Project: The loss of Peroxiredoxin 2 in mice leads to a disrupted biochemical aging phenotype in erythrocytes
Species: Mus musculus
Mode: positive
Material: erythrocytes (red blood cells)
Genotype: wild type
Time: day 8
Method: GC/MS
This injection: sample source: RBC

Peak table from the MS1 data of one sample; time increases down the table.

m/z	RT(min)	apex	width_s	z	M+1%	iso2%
76.6	14.07	6.5e4	1	-	-	-
249.0	14.07	6.1e4	2	-	-	-
266.4	14.08	6.9e4	2	-	-	-
131.0	14.08	8.1e4	2	-	-	-
354.8	14.09	6.3e4	2	-	-	-
299.0	14.09	1.2e5	2	1	33	28
73.9	14.09	1.2e5	2	-	-	-
279.5	14.09	7.1e4	1	-	-	-
117.2	14.09	6.1e4	4	-	-	-
355.1	14.10	1.3e5	1	1	25	-
192.7	14.10	1.1e5	2	-	-	-
324.9	14.10	1.0e5	4	-	-	-
204.2	14.11	7.7e4	2	-	-	-
93.1	14.12	6.9e4	2	-	-	-
210.1	14.12	6.2e4	1	-	-	-
206.0	14.13	1.8e5	1	-	-	-
119.0	14.13	8.6e4	1	-	-	-
76.7	14.13	7.6e4	2	-	-	-
415.2	14.13	6.3e4	2	-	-	-
280.2	14.13	7.8e4	6	-	-	-
148.1	14.15	8.2e4	5	-	-	-
327.3	14.15	7.6e4	4	-	-	-
55.1	14.15	6.6e4	4	-	-	-
133.2	14.15	1.1e5	2	-	-	-
77.1	14.15	6.4e4	4	-	-	-
149.1	14.16	7.5e4	2	-	-	-
299.2	14.17	1.1e5	7	-	-	-
145.2	14.17	6.0e4	1	-	-	-
399.0	14.17	6.1e4	3	-	-	-
324.9	14.18	1.5e5	2	-	-	-
146.2	14.18	8.6e4	4	-	-	-
103.0	14.18	7.4e4	3	-	-	-
204.7	14.18	6.6e4	2	-	-	-
119.3	14.18	6.7e4	1	-	-	-
221.2	14.19	1.3e5	3	-	-	-
249.1	14.19	8.7e4	1	-	-	-
95.1	14.19	7.8e4	2	-	-	-
326.9	14.20	1.1e5	5	-	-	-
339.9	14.20	7.8e4	2	-	-	-
96.8	14.20	6.0e4	4	-	-	-
148.4	14.21	8.1e4	5	-	-	-
295.2	14.21	6.7e4	3	1	33	-
264.7	14.21	5.9e4	2	-	-	-
149.2	14.22	6.7e4	4	-	-	-
428.7	14.22	9.4e4	2	-	-	-
209.6	14.22	7.7e4	2	-	-	-
206.0	14.22	1.7e5	3	-	-	-
326.4	14.22	7.6e4	1	-	-	-
430.7	14.22	6.2e4	2	-	-	-
69.1	14.23	7.1e4	1	-	-	-
72.3	14.24	1.4e5	6	-	-	-
222.4	14.24	7.5e4	1	-	-	-
194.2	14.24	6.6e4	3	-	-	-
280.1	14.24	6.2e4	3	-	-	-
128.4	14.24	6.1e4	2	-	-	-
133.0	14.24	1.4e5	4	-	-	-
326.1	14.26	6.6e4	1	-	-	-
162.9	14.26	8.9e4	1	-	-	-
132.5	14.27	8.2e4	2	-	-	-
430.1	14.27	6.9e4	2	-	-	-
249.0	14.28	6.5e4	1	-	-	-
205.2	14.28	1.0e5	5	-	-	-
251.1	14.28	7.4e4	2	-	-	-
343.1	14.29	1.2e5	3	-	-	-
96.9	14.29	1.0e5	1	-	-	-
325.0	14.29	1.5e5	6	-	-	-
265.2	14.30	1.2e5	2	-	-	-
266.2	14.30	8.3e4	2	-	-	-
431.1	14.30	6.7e4	2	-	-	-
192.1	14.31	1.0e5	4	-	-	-
149.2	14.31	8.6e4	1	-	-	-
429.8	14.31	8.1e4	1	-	-	-
253.1	14.32	6.8e4	3	-	-	-
220.8	14.32	8.3e4	1	-	-	-
211.2	14.32	6.7e4	1	-	-	-
190.7	14.32	2.2e5	2	-	-	-
280.1	14.32	8.0e4	2	-	-	-
266.2	14.33	9.5e4	2	-	-	-
132.0	14.33	7.5e4	1	-	-	-
299.3	14.33	7.0e4	2	-	-	-
430.3	14.33	6.2e4	3	-	-	-
131.1	14.33	6.7e4	4	-	-	-
95.2	14.34	9.5e4	1	-	-	-
55.1	14.34	8.3e4	3	-	-	-
69.3	14.34	6.6e4	2	-	-	-
205.4	14.34	1.3e5	2	-	-	-
177.1	14.34	7.7e4	4	-	-	-
135.3	14.35	7.9e4	5	-	-	-
430.0	14.35	6.5e4	2	-	-	-
266.1	14.36	8.0e4	2	-	-	-
131.0	14.36	6.8e4	2	-	-	-
103.2	14.36	6.5e4	2	-	-	-
205.8	14.37	1.5e5	4	-	-	-
117.2	14.37	8.5e4	8	-	-	-
251.1	14.37	7.6e4	5	-	-	-
253.1	14.37	7.8e4	2	-	-	-
96.9	14.37	7.3e4	1	-	-	-
95.2	14.37	6.4e4	2	-	-	-
194.1	14.38	6.7e4	3	-	-	-
119.0	14.38	6.7e4	4	-	-	-
344.4	14.39	7.4e4	1	-	-	-
325.3	14.39	8.2e4	1	-	-	-
146.1	14.40	7.7e4	2	-	-	-
315.1	14.40	1.1e5	1	-	-	-
132.3	14.40	8.9e4	2	-	-	-
168.9	14.40	7.6e4	2	-	-	-
230.3	14.40	6.1e4	1	-	-	-
249.1	14.40	6.0e4	3	-	-	-
328.0	14.40	6.0e4	2	-	-	-
299.1	14.41	1.1e5	6	-	-	-
415.1	14.41	8.2e4	3	-	-	-
71.0	14.41	6.1e4	2	-	-	-
268.2	14.41	6.8e4	3	-	-	-
248.8	14.42	6.8e4	5	-	-	-
145.7	14.42	6.1e4	2	-	-	-
179.1	14.42	6.0e4	5	-	-	-
429.4	14.42	9.0e4	2	-	-	-
132.7	14.43	1.5e5	2	-	-	-
149.0	14.43	1.1e5	1	-	-	-
97.1	14.43	8.0e4	2	-	-	-
266.2	14.44	6.5e4	2	-	-	-
205.1	14.44	1.2e5	7	-	-	-
119.5	14.44	7.0e4	1	-	-	-
295.2	14.45	7.7e4	3	-	-	-
77.0	14.45	6.3e4	7	-	-	-
429.1	14.45	1.7e5	2	-	-	-
128.8	14.45	7.7e4	3	-	-	-
146.3	14.47	1.4e5	3	-	-	-
265.0	14.47	9.3e4	5	-	-	-
415.0	14.47	7.3e4	2	-	-	-
326.1	14.47	1.1e5	3	-	-	-
193.9	14.47	7.6e4	1	-	-	-
210.1	14.47	9.8e4	2	-	-	-
340.2	14.47	8.0e4	7	-	-	-
356.2	14.47	7.9e4	4	-	-	-
430.2	14.47	7.1e4	2	-	-	-
325.1	14.48	1.9e5	5	-	-	-
251.1	14.48	7.5e4	3	-	-	-
129.1	14.48	7.3e4	2	-	-	-
72.3	14.49	2.0e5	3	-	-	-
204.9	14.49	9.4e4	3	-	-	-
324.0	14.49	8.7e4	2	-	-	-
354.8	14.49	7.2e4	2	-	-	-
249.1	14.50	8.3e4	5	-	-	-
57.1	14.50	6.1e4	2	-	-	-
132.1	14.50	5.9e4	2	-	-	-
134.1	14.50	6.3e4	2	-	-	-
283.4	14.50	1.1e5	2	-	-	-
194.9	14.50	6.1e4	2	-	-	-
146.6	14.51	2.3e5	4	-	-	-
324.8	14.51	1.8e5	1	-	-	-
209.9	14.51	7.2e4	2	-	-	-
401.1	14.52	6.2e4	2	-	-	-
193.9	14.52	6.0e4	3	-	-	-
206.1	14.52	2.6e5	4	-	-	-
71.8	14.52	6.7e4	2	-	-	-
357.1	14.52	6.5e4	1	-	-	-
146.0	14.53	8.2e4	2	-	-	-
192.2	14.54	1.3e5	2	-	-	-
135.3	14.54	7.3e4	1	-	-	-
250.6	14.54	7.2e4	2	-	-	-
279.5	14.55	9.5e4	4	-	-	-
66.2	14.55	6.4e4	4	-	-	-
265.4	14.56	1.2e5	2	-	-	-
326.1	14.57	1.0e5	8	-	-	-
295.2	14.57	8.4e4	2	-	-	-
248.9	14.57	8.2e4	3	-	-	-
131.1	14.57	7.2e4	3	-	-	-
211.3	14.57	6.9e4	1	-	-	-
204.6	14.57	6.4e4	2	-	-	-
280.3	14.57	1.6e5	2	-	-	-
327.0	14.57	1.5e5	9	-	-	-
192.0	14.57	1.3e5	1	-	-	-
189.2	14.57	7.0e4	1	-	-	-
163.0	14.57	6.7e4	2	-	-	-
145.1	14.58	7.9e4	2	-	-	-
77.0	14.58	9.0e4	3	-	-	-
203.4	14.58	6.4e4	1	-	-	-
58.6	14.59	5.9e4	1	-	-	-
146.2	14.59	8.6e4	3	-	-	-
280.7	14.59	2.5e5	3	-	-	-
96.7	14.59	1.6e5	1	-	-	-
253.1	14.59	6.4e4	3	-	-	-
222.2	14.59	6.1e4	1	-	-	-
265.1	14.60	1.5e5	7	-	-	-
128.9	14.60	7.9e4	5	-	-	-
71.1	14.60	7.4e4	1	-	-	-
269.1	14.60	7.1e4	2	-	-	-
328.8	14.60	6.6e4	2	-	-	-
77.7	14.60	6.2e4	2	-	-	-
251.0	14.61	1.0e5	4	-	-	-
130.8	14.61	6.5e4	2	-	-	-
195.2	14.61	6.5e4	1	1	22	-
416.3	14.61	6.5e4	2	-	-	-
176.3	14.61	6.2e4	3	-	-	-
72.2	14.61	2.5e5	1	-	-	-
279.9	14.61	7.5e4	3	-	-	-
197.3	14.61	7.4e4	2	-	-	-
190.6	14.62	1.5e5	1	-	-	-
430.2	14.62	9.2e4	4	-	-	-
